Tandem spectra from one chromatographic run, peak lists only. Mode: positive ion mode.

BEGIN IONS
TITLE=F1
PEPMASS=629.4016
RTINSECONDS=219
629.4025 175
383.2531 290
329.2484 190
328.2451 999
302.1708 166
284.1589 223
245.1456 163
231.1869 153
229.1716 328
217.1506 212
211.1604 639
183.1640 904
155.0953 696
127.0994 330
END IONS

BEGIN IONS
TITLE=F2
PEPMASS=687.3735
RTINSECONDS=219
534.2499 152
440.2766 121
251.1670 144
244.1465 113
230.1745 138
229.1712 999
223.1722 90
217.0978 180
215.1553 91
212.1190 151
211.1600 159
183.1641 172
167.0956 88
70.0758 138
END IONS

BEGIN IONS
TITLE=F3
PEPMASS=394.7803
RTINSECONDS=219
376.2196 328
350.2416 380
261.1515 215
237.1509 999
229.1729 553
223.1711 220
220.1245 259
217.1503 196
209.1546 352
197.1436 455
169.1472 340
166.0749 637
110.0820 452
70.0766 305
END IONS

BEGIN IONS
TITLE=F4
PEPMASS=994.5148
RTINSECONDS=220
994.5150 259
991.5867 226
619.3125 439
618.3253 525
506.2209 233
505.2343 329
489.3011 252
485.3092 281
484.3062 643
377.2151 276
376.2111 999
358.1595 235
261.1422 615
233.1462 246
END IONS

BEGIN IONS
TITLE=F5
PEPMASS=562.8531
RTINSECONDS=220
555.3603 333
472.3194 493
455.2922 922
427.2955 329
344.2041 999
342.2031 763
245.1444 514
229.1338 326
227.1187 848
217.1495 392
199.1594 338
199.1230 689
171.1632 945
120.0927 349
END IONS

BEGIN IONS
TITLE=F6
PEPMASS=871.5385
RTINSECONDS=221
871.5405 332
659.3770 184
589.3391 214
588.3359 558
528.3494 121
491.2773 103
345.2060 196
344.2032 999
245.1439 158
230.1300 92
229.1708 100
227.1188 188
217.1492 159
213.1751 91
END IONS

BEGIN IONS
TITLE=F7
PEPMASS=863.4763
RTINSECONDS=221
863.4770 999
642.3672 110
641.3666 236
549.3071 163
548.3016 576
542.2925 140
473.2680 133
326.1919 455
316.1858 115
245.1438 153
244.1460 141
229.1707 180
227.1189 378
169.1116 199
END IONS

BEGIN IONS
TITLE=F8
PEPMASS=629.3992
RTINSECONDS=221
583.3559 275
383.2523 708
328.2444 231
286.1964 266
245.1460 308
244.1832 252
229.1708 999
227.1185 197
217.1495 399
211.1602 345
183.1640 496
155.0949 817
127.0985 413
70.0758 247
END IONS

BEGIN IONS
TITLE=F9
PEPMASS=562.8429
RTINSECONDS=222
555.3506 313
472.3107 534
455.2835 999
427.2879 427
344.1970 778
342.1964 858
245.1404 612
229.1303 350
227.1147 701
217.1452 428
199.1191 652
171.1599 816
120.0903 409
70.0745 338
END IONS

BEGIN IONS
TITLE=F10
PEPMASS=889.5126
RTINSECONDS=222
889.5135 298
628.3769 153
627.3738 400
530.3179 52
399.2188 57
384.2481 213
383.2452 999
360.2076 90
286.1895 105
263.1522 93
245.1408 105
235.1560 39
229.1668 232
217.1451 88
END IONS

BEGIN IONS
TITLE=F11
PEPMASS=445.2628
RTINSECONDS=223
399.2188 147
383.2437 185
286.1892 189
245.1410 264
235.1573 292
229.1662 535
218.1494 85
217.1452 410
155.0924 345
137.0887 96
136.0855 999
127.0958 94
120.0898 85
70.0741 181
END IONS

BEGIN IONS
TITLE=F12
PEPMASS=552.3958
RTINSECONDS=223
552.3977 125
337.2392 90
324.2430 103
230.1703 140
230.1260 202
229.1667 999
217.1453 60
212.1589 75
211.1558 543
183.1600 412
155.0916 83
136.0856 78
86.1053 67
70.0743 130
END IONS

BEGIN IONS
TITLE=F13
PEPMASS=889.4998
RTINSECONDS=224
889.4999 297
790.4295 40
628.3664 159
627.3636 402
530.3089 53
399.2134 64
384.2422 221
383.2391 999
360.2013 90
286.1851 109
263.1479 95
245.1369 106
229.1631 242
217.1418 91
END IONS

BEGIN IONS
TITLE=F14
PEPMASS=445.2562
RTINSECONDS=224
399.2132 121
383.2379 202
286.1846 167
245.1370 280
235.1524 258
229.1629 605
218.1451 85
217.1416 430
155.0891 318
137.0866 104
136.0833 999
127.0946 147
120.0885 90
70.0735 193
END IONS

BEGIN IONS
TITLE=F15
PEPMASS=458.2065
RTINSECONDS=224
230.1662 121
229.1627 999
223.1621 45
215.1467 58
202.0605 97
183.1573 119
156.1449 32
154.0578 60
136.0835 88
129.1109 35
116.0783 36
110.0792 67
86.1046 62
70.0731 254
END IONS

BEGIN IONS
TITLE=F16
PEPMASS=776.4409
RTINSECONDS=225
725.4342 204
707.4234 96
626.3636 114
584.3402 112
583.3370 341
455.2765 123
342.1915 98
331.1711 129
296.2062 156
246.1253 138
245.1220 999
230.1215 227
229.1630 99
197.1366 107
END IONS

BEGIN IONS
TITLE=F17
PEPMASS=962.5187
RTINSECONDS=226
962.5186 751
793.4120 378
792.4094 741
740.4125 249
570.3040 257
549.2869 297
548.2835 999
473.2493 174
471.2353 223
326.1809 564
268.1743 167
245.1364 226
227.1111 294
217.1418 170
END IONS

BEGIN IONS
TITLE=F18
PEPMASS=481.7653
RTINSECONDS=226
471.2323 97
326.1806 145
245.1366 205
229.1631 160
228.1145 87
227.1114 413
223.1149 163
217.1425 363
211.1544 84
199.1159 200
143.1269 94
121.0914 118
120.0882 999
110.0785 114
END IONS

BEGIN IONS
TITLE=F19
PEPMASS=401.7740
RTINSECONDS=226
376.2065 179
364.2420 354
279.1549 153
261.1423 198
252.1621 178
251.1584 999
234.1332 268
233.1468 192
229.1637 458
223.1645 453
183.1589 233
166.0698 524
110.0792 835
70.0734 280
END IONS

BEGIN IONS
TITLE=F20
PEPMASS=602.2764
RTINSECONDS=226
360.2008 162
340.1414 286
337.2323 97
329.1912 121
263.1479 131
245.1372 435
229.1636 160
218.1447 165
217.1418 999
183.1570 121
167.0891 134
136.0838 105
116.0785 202
70.0733 194
END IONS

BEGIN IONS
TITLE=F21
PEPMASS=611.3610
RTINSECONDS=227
583.3365 221
492.3312 86
455.2764 183
395.2755 148
342.1905 184
296.2065 311
246.1248 130
245.1223 999
229.1627 79
201.1317 95
197.1365 285
169.1415 163
120.0884 88
70.0730 123
END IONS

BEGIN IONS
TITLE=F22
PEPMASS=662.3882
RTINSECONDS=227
584.3399 72
583.3361 188
496.3243 225
455.2764 125
397.2547 255
342.1911 150
298.1850 207
297.1956 82
246.1258 124
245.1221 999
229.1636 93
199.1164 105
197.1374 75
70.0735 74
END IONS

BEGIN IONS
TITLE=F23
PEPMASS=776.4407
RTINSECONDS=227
725.4355 166
626.3665 94
584.3396 106
583.3369 298
455.2765 109
342.1906 97
331.1717 125
296.2060 157
246.1279 118
245.1220 999
244.1378 125
230.1223 235
229.1629 197
197.1364 123
END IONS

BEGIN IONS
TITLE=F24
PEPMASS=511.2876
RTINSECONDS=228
472.3036 154
456.2817 123
455.2772 378
427.2820 160
358.2226 121
342.1916 479
283.1382 523
245.1241 999
217.1419 315
195.1213 177
171.1571 342
120.0883 275
116.0786 195
70.0733 474
END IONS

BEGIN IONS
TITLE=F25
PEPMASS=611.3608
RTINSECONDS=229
584.3381 93
583.3362 212
492.3294 90
455.2773 174
395.2757 159
342.1916 222
296.2054 322
246.1252 129
245.1220 999
229.1632 85
197.1366 311
169.1415 175
120.0881 104
70.0732 175
END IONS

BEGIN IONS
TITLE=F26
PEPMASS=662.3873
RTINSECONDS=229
583.3379 193
496.3250 206
455.2765 128
397.2549 224
342.1882 148
298.1849 205
246.1233 133
245.1223 999
244.1379 379
229.1629 292
217.1414 131
211.1518 139
86.1040 118
70.0735 214
END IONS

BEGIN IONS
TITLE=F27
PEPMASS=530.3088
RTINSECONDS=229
302.1593 51
284.1466 60
230.1657 138
229.1628 999
217.1412 44
215.1468 59
211.1517 51
183.1569 88
156.0907 38
155.0896 432
127.0937 269
120.0880 76
110.0794 69
70.0733 125
END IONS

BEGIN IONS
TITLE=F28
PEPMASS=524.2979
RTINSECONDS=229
524.2988 193
411.2125 421
395.2384 447
310.1642 999
282.1687 708
266.1372 251
229.1633 260
225.1469 538
215.1476 717
181.1053 282
169.0842 488
155.0685 209
130.0729 241
70.0733 167
END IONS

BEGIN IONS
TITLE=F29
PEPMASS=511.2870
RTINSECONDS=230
472.3032 143
455.2764 484
427.2812 185
358.2202 125
342.1907 483
283.1375 260
246.1266 126
245.1234 999
229.1636 176
217.1418 305
171.1570 369
120.0885 362
116.0783 159
70.0737 307
END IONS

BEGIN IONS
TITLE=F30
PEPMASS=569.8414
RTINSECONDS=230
455.2763 539
358.2104 306
342.1908 483
245.1235 999
229.1634 620
227.1104 350
217.1421 290
213.1693 318
199.1168 249
185.1720 407
171.1578 277
120.0889 382
86.1042 258
70.0734 340
END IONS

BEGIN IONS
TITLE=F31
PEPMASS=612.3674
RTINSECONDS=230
584.3379 304
583.3364 795
455.2761 458
344.1913 834
342.1903 434
245.1252 631
229.1267 252
227.1111 578
199.1520 999
199.1154 389
197.1365 243
171.1571 788
120.0885 218
70.0735 282
END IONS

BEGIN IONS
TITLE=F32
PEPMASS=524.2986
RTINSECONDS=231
411.2116 444
395.2389 643
310.1642 999
282.1682 721
229.1620 870
225.1464 635
215.1473 959
183.1570 306
181.1050 508
169.0844 445
155.0677 340
130.0725 317
110.0786 519
70.0737 318
END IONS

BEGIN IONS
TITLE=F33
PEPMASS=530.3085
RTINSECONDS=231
284.1435 59
273.1718 86
245.1301 57
230.1663 137
229.1631 999
217.1418 66
215.1483 78
211.1532 69
183.1564 115
155.0892 360
142.1303 64
127.0942 261
120.0880 98
70.0733 142
END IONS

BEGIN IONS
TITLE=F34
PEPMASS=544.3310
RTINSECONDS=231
461.2976 284
392.2368 210
348.2127 496
287.1509 202
279.1549 232
251.1578 314
229.1623 999
211.1522 329
183.1576 430
155.0899 982
127.0938 694
116.0782 793
110.0791 537
70.0738 338
END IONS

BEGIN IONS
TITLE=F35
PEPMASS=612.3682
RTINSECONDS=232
584.3398 246
583.3351 624
455.2763 415
344.1913 771
342.1907 474
245.1335 310
229.1261 247
227.1107 500
217.1422 201
199.1521 999
199.1160 429
171.1571 799
120.0885 190
70.0734 197
END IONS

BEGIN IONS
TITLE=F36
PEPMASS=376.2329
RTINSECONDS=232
376.2353 57
264.1519 96
263.1474 525
259.1511 68
244.1749 30
232.1600 38
231.1572 208
217.1418 191
175.1395 109
174.1351 999
132.0881 58
118.0723 185
106.0729 206
91.0617 61
END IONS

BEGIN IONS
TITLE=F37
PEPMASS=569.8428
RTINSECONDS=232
455.2763 468
358.2169 246
342.1911 424
245.1235 677
229.1625 999
227.1116 357
226.1285 246
217.1428 299
199.1147 322
185.1723 240
183.1548 279
171.1583 323
120.0882 265
70.0731 314
END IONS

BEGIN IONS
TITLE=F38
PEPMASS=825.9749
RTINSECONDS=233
726.4363 187
725.4333 408
707.4220 193
626.3622 186
584.3386 191
583.3358 465
455.2753 143
345.1941 194
344.1908 999
331.1706 183
296.2058 208
230.1216 272
227.1108 318
199.1156 184
END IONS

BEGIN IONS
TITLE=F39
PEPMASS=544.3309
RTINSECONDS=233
461.2995 337
348.2108 420
279.1508 286
245.1367 280
229.1616 825
223.1642 245
211.1522 445
183.1568 569
155.0893 838
127.0941 656
116.0780 999
110.0787 482
86.1048 229
70.0733 475
END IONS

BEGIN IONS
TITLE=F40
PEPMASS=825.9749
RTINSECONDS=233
726.4371 179
725.4329 409
707.4225 173
626.3645 180
584.3392 196
583.3358 524
455.2751 178
345.1936 207
344.1910 999
331.1701 217
296.2052 228
230.1218 310
227.1109 361
199.1157 197
END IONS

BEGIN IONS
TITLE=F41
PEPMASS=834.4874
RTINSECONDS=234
726.4357 204
725.4332 459
707.4221 162
626.3641 179
584.3392 155
583.3367 430
345.1944 195
344.1909 999
331.1706 228
296.2051 195
244.1379 269
230.1219 331
227.1106 336
199.1155 150
END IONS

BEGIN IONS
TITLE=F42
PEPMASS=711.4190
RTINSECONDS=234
584.3384 140
583.3363 374
497.3267 103
496.3235 351
455.2752 180
397.2542 330
345.1941 187
344.1906 999
342.1900 153
298.1848 274
247.1373 116
229.1264 185
227.1109 496
199.1155 365
END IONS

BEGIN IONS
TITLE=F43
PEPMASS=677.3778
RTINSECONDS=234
376.2330 669
344.1912 232
325.1503 237
245.1320 318
244.1367 591
243.1420 239
229.1617 906
227.1117 251
217.1405 223
211.1523 768
183.1567 999
155.0882 559
127.0931 227
70.0729 335
END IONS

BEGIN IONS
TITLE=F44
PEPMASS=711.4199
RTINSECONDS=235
584.3399 143
583.3361 355
496.3237 356
455.2744 193
397.2541 378
345.1941 190
344.1910 999
342.1903 171
298.1852 308
247.1369 111
245.1244 109
229.1264 227
227.1109 492
199.1155 390
END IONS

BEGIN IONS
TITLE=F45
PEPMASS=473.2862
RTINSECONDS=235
473.2882 96
361.2050 149
360.2012 539
260.1567 96
259.1527 519
232.1606 192
231.1575 999
229.1618 92
215.1464 532
215.1270 438
175.1375 102
174.1357 797
118.0721 223
70.0729 101
END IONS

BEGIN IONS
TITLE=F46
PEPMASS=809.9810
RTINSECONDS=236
638.3632 95
361.2032 237
360.2010 999
344.1913 39
308.2046 51
264.1508 58
263.1474 388
244.1365 50
229.1629 106
211.1519 40
200.1474 55
197.1371 40
186.1313 42
70.0734 54
END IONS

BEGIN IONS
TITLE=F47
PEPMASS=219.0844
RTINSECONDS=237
174.0614 123
173.0791 75
158.0681 183
157.0845 89
156.0519 130
155.0681 63
146.0682 250
132.0518 999
131.0762 79
130.0728 792
128.0578 87
118.0707 69
104.0573 61
103.0629 58
END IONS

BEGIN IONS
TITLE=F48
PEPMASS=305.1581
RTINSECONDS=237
243.1569 104
219.0842 545
202.0583 88
186.0857 83
175.0947 202
174.0625 189
173.0792 182
172.1203 91
159.0720 127
158.0681 937
157.0836 403
146.0678 156
132.0516 999
130.0732 690
END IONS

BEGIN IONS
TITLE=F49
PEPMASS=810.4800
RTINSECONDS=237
638.3615 82
361.2055 198
360.2016 999
344.1924 58
284.1335 49
264.1498 58
263.1474 401
244.1377 50
229.1631 135
211.1521 64
200.1473 64
186.1314 77
183.1577 59
70.0728 51
END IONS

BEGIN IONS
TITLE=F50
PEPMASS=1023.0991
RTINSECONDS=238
933.5589 42
828.4506 54
827.4459 129
781.4755 51
654.3776 47
653.3752 119
583.3353 67
453.2561 58
361.2046 207
360.2012 999
340.1701 42
263.1479 191
245.1231 47
229.1622 55
END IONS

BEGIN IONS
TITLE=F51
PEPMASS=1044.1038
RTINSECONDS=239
1033.6307 56
1032.6277 105
865.4936 71
828.4484 185
827.4449 420
638.3646 65
584.3391 127
583.3359 377
455.2746 100
373.1809 75
355.1705 71
342.1895 80
246.1243 116
245.1216 999
END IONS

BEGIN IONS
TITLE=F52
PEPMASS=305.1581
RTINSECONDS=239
219.0843 523
203.0892 99
202.0582 129
186.1344 81
175.0946 238
174.0633 256
173.0800 167
172.1208 145
158.0680 999
157.0854 484
156.0524 124
146.0673 195
132.0518 938
130.0722 643
END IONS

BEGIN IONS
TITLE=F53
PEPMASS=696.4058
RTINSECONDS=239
638.3645 195
584.3380 138
583.3348 340
472.3022 100
455.2745 222
427.2813 113
342.1902 241
246.1258 135
245.1217 999
228.1434 111
200.1475 476
155.1256 103
120.0879 136
70.0730 150
END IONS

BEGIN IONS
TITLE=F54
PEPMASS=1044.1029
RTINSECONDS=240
1032.6270 99
865.4925 64
828.4478 170
827.4446 409
638.3624 72
584.3377 123
583.3359 378
472.3016 65
455.2751 109
373.1815 70
355.1696 69
342.1904 89
246.1244 119
245.1213 999
END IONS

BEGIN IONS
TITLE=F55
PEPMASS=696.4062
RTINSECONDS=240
638.3650 197
583.3340 304
455.2744 235
427.2781 112
409.2536 109
342.1911 225
246.1255 145
245.1217 999
229.1615 140
228.1419 112
200.1477 555
195.1210 107
120.0880 115
70.0733 152
END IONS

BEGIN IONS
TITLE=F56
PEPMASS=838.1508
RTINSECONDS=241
828.4475 84
827.4442 152
653.3740 166
638.3633 111
584.3384 117
583.3358 341
455.2751 147
453.2550 167
342.1895 132
340.1703 164
296.2051 72
246.1246 101
245.1214 999
226.1263 87
END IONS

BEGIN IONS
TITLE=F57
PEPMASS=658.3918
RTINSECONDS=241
584.3404 114
583.3359 312
472.3019 119
455.2761 176
344.1898 153
342.1906 210
246.1245 158
245.1225 999
229.1619 223
217.1421 161
211.1525 130
197.1365 134
120.0889 134
70.0728 225
END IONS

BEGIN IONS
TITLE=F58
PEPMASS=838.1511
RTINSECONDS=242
828.4498 72
827.4432 155
653.3746 154
638.3617 98
584.3383 129
583.3349 342
455.2746 142
453.2568 149
342.1897 146
340.1700 137
296.2047 74
246.1249 106
245.1214 999
226.1265 69
END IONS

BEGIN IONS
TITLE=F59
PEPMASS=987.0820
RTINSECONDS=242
828.4476 122
827.4471 247
751.4485 73
584.3378 134
583.3368 341
472.3029 54
455.2737 125
373.1809 63
355.1706 67
344.1919 56
342.1902 92
246.1245 121
245.1214 999
229.1628 62
END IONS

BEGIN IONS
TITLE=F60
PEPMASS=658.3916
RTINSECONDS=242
583.3342 278
455.2783 196
427.2794 110
344.1891 108
342.1910 214
296.2051 102
246.1266 101
245.1223 999
229.1625 240
217.1412 106
211.1529 140
197.1362 116
183.1579 108
70.0737 186
END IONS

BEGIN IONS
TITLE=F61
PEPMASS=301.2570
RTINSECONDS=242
301.2585 123
155.1512 44
154.1683 39
147.1205 358
131.0976 43
130.0943 999
129.1094 416
85.1079 63
84.0889 948
81.0785 56
END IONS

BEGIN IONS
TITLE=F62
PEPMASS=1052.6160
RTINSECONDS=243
1032.6273 96
941.5309 67
828.4474 224
827.4453 504
638.3650 66
584.3387 142
583.3355 449
455.2743 147
373.1812 89
355.1707 88
342.1899 95
246.1241 121
245.1218 999
229.1627 64
END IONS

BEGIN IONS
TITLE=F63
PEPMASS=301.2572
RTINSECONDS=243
301.2574 97
265.2363 50
147.1193 199
130.0939 999
129.1099 467
84.0883 999
81.0773 100
END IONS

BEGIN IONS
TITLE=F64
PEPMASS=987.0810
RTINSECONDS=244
828.4520 117
827.4443 237
751.4543 70
584.3375 142
583.3367 358
472.3025 63
455.2759 98
373.1818 61
355.1697 62
344.1907 73
342.1884 112
246.1245 113
245.1212 999
229.1638 70
END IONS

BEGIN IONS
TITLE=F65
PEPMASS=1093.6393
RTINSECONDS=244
1032.6277 92
928.5213 63
927.5185 215
926.5150 445
865.4940 63
638.3642 64
584.3384 88
583.3352 275
472.2512 75
455.2751 72
345.1938 167
344.1909 999
227.1112 174
199.1156 58
END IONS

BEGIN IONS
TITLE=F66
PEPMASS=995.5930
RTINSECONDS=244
992.5635 88
991.5613 66
828.4517 97
827.4464 258
751.4514 70
584.3389 118
583.3359 344
455.2763 121
373.1816 94
344.1909 100
342.1898 105
246.1253 140
245.1215 999
229.1626 98
END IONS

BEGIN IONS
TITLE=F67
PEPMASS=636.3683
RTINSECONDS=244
344.1923 482
247.1512 243
244.1379 209
229.1635 999
229.1288 241
227.1097 307
217.1408 183
211.1531 264
199.1164 174
183.1555 365
127.0947 191
120.0872 171
116.0769 189
70.0730 317
END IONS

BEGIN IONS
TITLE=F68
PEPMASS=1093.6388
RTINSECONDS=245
1032.6268 94
927.5182 214
926.5151 465
865.4946 70
638.3626 82
584.3379 100
583.3357 308
472.2503 90
455.2753 81
345.1935 171
344.1907 999
342.1902 69
227.1107 197
199.1153 69
END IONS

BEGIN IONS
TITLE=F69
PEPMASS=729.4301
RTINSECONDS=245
638.3637 376
584.3387 233
583.3359 713
472.2999 213
455.2762 354
345.1941 191
344.1912 901
342.1906 420
245.1323 249
229.1280 233
228.1426 284
227.1100 464
200.1475 999
199.1155 330
END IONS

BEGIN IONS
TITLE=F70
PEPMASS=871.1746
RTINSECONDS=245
654.3779 117
653.3745 287
638.3636 161
584.3395 170
583.3362 487
455.2751 182
453.2556 233
345.1945 174
344.1909 999
342.1899 152
340.1696 193
229.1262 104
227.1109 324
199.1151 157
END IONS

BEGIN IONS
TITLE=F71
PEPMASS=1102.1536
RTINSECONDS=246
1032.6256 75
990.5674 55
928.5218 69
927.5192 209
926.5149 445
865.4934 69
638.3647 60
584.3376 80
583.3358 271
472.2510 91
455.2756 59
345.1934 152
344.1908 999
227.1107 156
END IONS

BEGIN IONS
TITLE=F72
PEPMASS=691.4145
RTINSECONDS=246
638.3658 321
584.3377 352
583.3348 999
455.2748 488
344.1904 976
342.1906 568
341.1914 314
285.2066 366
245.1358 538
244.1370 318
229.1621 660
229.1260 398
227.1115 547
199.1162 318
END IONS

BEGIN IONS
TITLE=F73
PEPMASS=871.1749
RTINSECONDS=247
653.3736 299
638.3608 166
584.3363 171
583.3355 473
455.2755 185
453.2551 241
345.1933 179
344.1906 999
342.1893 140
340.1707 200
229.1258 121
227.1106 335
226.1267 127
199.1153 154
END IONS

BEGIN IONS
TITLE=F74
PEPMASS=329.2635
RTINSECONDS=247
329.2630 642
312.2377 380
270.2141 548
269.2356 113
226.2271 111
175.1268 805
159.1037 158
158.1000 999
154.1681 145
130.1055 230
116.0782 555
115.0937 126
112.0933 290
70.0728 215
END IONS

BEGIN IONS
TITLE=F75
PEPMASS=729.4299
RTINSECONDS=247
638.3648 352
584.3345 197
583.3346 783
455.2751 323
344.1909 999
342.1898 424
245.1346 273
229.1615 368
229.1263 289
228.1430 211
227.1103 478
200.1469 797
199.1157 364
70.0738 253
END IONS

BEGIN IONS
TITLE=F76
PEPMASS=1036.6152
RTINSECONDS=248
927.5162 148
926.5141 293
751.4462 64
584.3360 101
583.3351 276
472.2501 67
455.2747 91
345.1934 170
344.1901 999
342.1897 70
247.1375 56
229.1259 61
227.1105 220
199.1154 53
END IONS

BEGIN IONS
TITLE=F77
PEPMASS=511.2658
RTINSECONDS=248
284.1192 50
283.1157 200
256.1230 138
255.1206 801
245.1199 18
230.1651 15
229.1624 81
228.1288 189
227.1254 999
131.0753 15
130.0726 131
116.0784 15
110.0793 20
70.0731 47
END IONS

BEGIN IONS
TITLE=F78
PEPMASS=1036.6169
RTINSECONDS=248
927.5153 151
926.5148 274
751.4481 75
584.3389 89
583.3349 307
472.2995 50
472.2498 83
455.2751 83
345.1926 165
344.1903 999
342.1888 79
229.1257 65
227.1105 208
199.1148 70
END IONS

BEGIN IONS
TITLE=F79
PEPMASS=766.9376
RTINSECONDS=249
607.3562 216
584.3383 250
583.3341 703
509.2896 254
508.2868 753
480.2914 222
455.2748 251
410.2198 211
409.2177 999
381.2222 459
344.1908 827
310.1482 361
227.1103 314
169.1412 354
END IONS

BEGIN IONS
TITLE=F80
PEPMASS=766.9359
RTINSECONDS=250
584.3378 266
583.3344 662
509.2892 214
508.2867 650
480.2914 206
455.2748 270
410.2205 260
409.2172 999
381.2215 518
344.1906 799
342.1890 237
310.1480 385
227.1101 336
169.1410 421
END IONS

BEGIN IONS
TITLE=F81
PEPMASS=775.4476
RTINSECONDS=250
607.3566 266
584.3348 268
583.3354 688
509.2872 241
508.2867 795
480.2911 264
409.2179 999
381.2236 523
344.1907 995
324.1065 271
310.1477 278
229.1628 302
227.1116 345
169.1407 447
END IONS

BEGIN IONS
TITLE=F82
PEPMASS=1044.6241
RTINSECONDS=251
927.5217 148
926.5141 297
827.4421 145
751.4496 64
584.3338 131
583.3336 376
472.2501 69
455.2750 108
345.1933 200
344.1903 999
342.1913 103
245.1215 365
229.1613 67
227.1101 169
END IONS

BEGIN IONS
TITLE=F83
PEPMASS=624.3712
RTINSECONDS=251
622.0402 999
558.0271 37
541.0177 12
540.0163 109
477.9983 46
476.0039 25
455.9965 21
415.9792 16
413.9870 13
393.9801 23
283.1367 16
229.1630 55
70.0734 10
END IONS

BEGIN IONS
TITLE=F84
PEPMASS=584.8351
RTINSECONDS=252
399.2108 168
337.2297 171
331.2107 407
326.2169 171
303.2145 243
259.1266 478
232.1336 188
231.1308 999
230.1216 885
229.1609 253
211.1504 512
183.1570 796
140.1500 204
70.0738 284
END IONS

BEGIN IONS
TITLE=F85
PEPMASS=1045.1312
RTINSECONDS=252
927.5157 125
926.5150 265
828.4481 95
827.4470 152
584.3373 165
583.3342 342
472.2497 75
455.2766 111
345.1930 124
344.1903 999
342.1909 121
245.1214 389
229.1636 137
227.1097 166
END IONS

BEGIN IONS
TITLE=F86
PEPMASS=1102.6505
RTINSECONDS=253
1032.6309 105
927.5167 158
926.5129 379
638.3636 55
584.3354 94
583.3344 300
472.2509 97
455.2748 89
345.1916 168
344.1904 999
342.1890 71
245.1224 84
229.1616 61
227.1099 183
END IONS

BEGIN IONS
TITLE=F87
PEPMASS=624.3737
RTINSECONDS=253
622.0407 999
558.0270 38
541.0195 14
540.0162 106
477.9991 42
476.0019 24
455.9982 21
415.9814 15
413.9852 12
393.9801 19
331.9632 11
283.1381 10
229.1623 32
END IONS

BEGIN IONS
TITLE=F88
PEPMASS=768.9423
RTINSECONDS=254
583.3342 909
508.2872 549
455.2766 496
409.2166 906
381.2234 478
344.1889 933
342.1898 352
245.1218 999
244.1375 301
229.1623 680
227.1100 494
211.1504 393
169.1420 576
70.0739 333
END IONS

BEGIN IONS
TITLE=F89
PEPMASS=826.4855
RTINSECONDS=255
826.4855 217
589.3158 194
588.3127 397
483.3057 300
345.1921 156
344.1903 999
336.2364 200
245.1342 174
239.1834 710
229.1617 117
227.1106 243
217.1414 130
211.1877 197
140.1512 170
END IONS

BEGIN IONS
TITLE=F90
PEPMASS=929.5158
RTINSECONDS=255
926.5130 126
584.3369 88
583.3311 232
455.2742 90
345.1962 172
344.1908 999
326.2156 250
245.1222 194
244.1363 92
230.1207 110
229.1622 348
227.1109 284
199.1154 124
70.0738 89
END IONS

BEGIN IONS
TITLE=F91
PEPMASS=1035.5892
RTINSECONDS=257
1033.6295 129
1032.6268 269
926.5142 166
828.4472 146
827.4431 396
638.3617 265
584.3367 231
583.3345 541
455.2771 158
409.2536 125
344.1911 453
246.1244 124
245.1207 999
229.1635 169
END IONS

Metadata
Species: Staphylococcus aureus
Instrument: maXis
Preparation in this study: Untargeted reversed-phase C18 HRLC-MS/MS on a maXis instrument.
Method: RP-C18 untargeted LC-MS/MS, maXis
Medium: RPMI
Study: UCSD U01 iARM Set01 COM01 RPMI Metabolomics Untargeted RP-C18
